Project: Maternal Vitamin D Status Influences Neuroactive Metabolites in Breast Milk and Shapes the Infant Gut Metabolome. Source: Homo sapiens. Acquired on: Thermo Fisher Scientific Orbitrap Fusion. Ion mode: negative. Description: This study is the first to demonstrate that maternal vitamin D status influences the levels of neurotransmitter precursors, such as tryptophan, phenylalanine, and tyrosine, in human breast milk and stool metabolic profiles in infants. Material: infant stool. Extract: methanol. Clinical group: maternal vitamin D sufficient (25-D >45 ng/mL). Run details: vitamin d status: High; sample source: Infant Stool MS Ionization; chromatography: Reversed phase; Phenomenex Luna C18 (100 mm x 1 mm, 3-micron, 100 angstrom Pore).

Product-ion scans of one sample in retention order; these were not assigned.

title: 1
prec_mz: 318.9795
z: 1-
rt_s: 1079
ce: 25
masses: [84.1184, 118.9924, 119.9961, 122.8901, 154.8374, 168.9893, 169.9928, 201.0708, 202.0788, 202.1009, 202.1075, 202.1137, 202.8884, 247.9882, 288.3518, 318.9798]
heights: [1, 39, 2, 1, 1, 98, 5, 1, 100, 11, 5, 3, 2, 1, 1, 61]

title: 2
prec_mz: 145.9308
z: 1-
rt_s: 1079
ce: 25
masses: [81.0066, 83.0497, 87.9727, 100.9333, 101.0606, 128.9705, 138.8543]
heights: [28, 100, 31, 53, 82, 29, 35]

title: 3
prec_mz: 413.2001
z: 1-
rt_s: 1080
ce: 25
masses: [153.9774, 201.0710, 202.0505, 202.0788, 202.1012, 202.1074, 202.1136, 202.8894, 413.2003]
heights: [1, 1, 6, 100, 10, 5, 3, 3, 2]

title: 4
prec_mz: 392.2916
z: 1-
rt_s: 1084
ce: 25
masses: [110.0721, 150.9363, 154.0620, 201.0709, 202.0501, 202.0788, 202.1011, 202.1074, 202.1138, 202.1263, 202.8877, 259.1165, 348.3036, 349.9727, 392.2924]
heights: [3, 2, 5, 2, 7, 100, 10, 4, 3, 1, 4, 1, 1, 1, 10]

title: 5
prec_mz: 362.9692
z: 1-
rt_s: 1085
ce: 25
masses: [113.8767, 113.9142, 118.9923, 168.9893, 169.9934, 202.0443, 202.0788, 202.1008, 202.1075, 202.1145, 202.1194, 202.8884, 277.0964, 318.9581, 318.9798, 319.9829]
heights: [1, 1, 13, 48, 1, 4, 100, 10, 5, 3, 1, 2, 1, 1, 41, 3]

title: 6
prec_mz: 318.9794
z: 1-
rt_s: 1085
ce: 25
masses: [118.9923, 168.9893, 169.9932, 202.0498, 202.0788, 202.1011, 202.1143, 202.8876, 318.9797]
heights: [38, 100, 2, 5, 72, 9, 3, 2, 81]

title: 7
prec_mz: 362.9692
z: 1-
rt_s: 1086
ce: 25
masses: [118.9923, 150.9357, 150.9418, 168.9893, 169.9930, 202.0788, 202.1012, 202.1073, 202.8898, 318.9797, 319.9830]
heights: [11, 2, 2, 33, 2, 100, 13, 6, 4, 27, 2]

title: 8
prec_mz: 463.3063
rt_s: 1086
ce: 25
masses: [73.0293, 133.8964, 201.0710, 201.9612, 201.9935, 202.0436, 202.0500, 202.0788, 202.1012, 202.1074, 202.8885, 218.9858, 389.2716, 418.9733, 463.3061]
heights: [1, 1, 2, 1, 1, 6, 7, 100, 10, 4, 4, 1, 1, 2, 30]

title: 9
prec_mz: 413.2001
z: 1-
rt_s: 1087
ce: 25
masses: [96.9598, 202.0437, 202.0505, 202.0788, 202.1010, 202.1078, 202.8867, 261.3269, 351.2249, 413.2010]
heights: [1, 7, 6, 100, 10, 5, 4, 1, 1, 17]

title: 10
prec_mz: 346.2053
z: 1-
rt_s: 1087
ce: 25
masses: [77.9990, 86.9915, 120.0122, 150.9377, 202.0433, 202.0788, 202.1012, 202.1077, 202.7712, 202.8890, 259.1745, 346.2055]
heights: [1, 1, 13, 2, 4, 100, 11, 5, 1, 4, 2, 2]

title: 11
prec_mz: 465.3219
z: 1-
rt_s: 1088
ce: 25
masses: [73.0291, 96.9598, 130.8528, 201.0712, 202.0788, 202.1012, 202.1075, 202.1127, 391.2861, 465.3227]
heights: [11, 3, 1, 1, 100, 11, 6, 2, 2, 37]

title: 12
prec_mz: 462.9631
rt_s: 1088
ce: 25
masses: [73.0292, 150.9408, 168.9894, 201.0710, 202.0434, 202.0788, 202.1011, 202.1079, 202.8876, 418.9729]
heights: [1, 1, 3, 1, 5, 100, 11, 5, 2, 3]
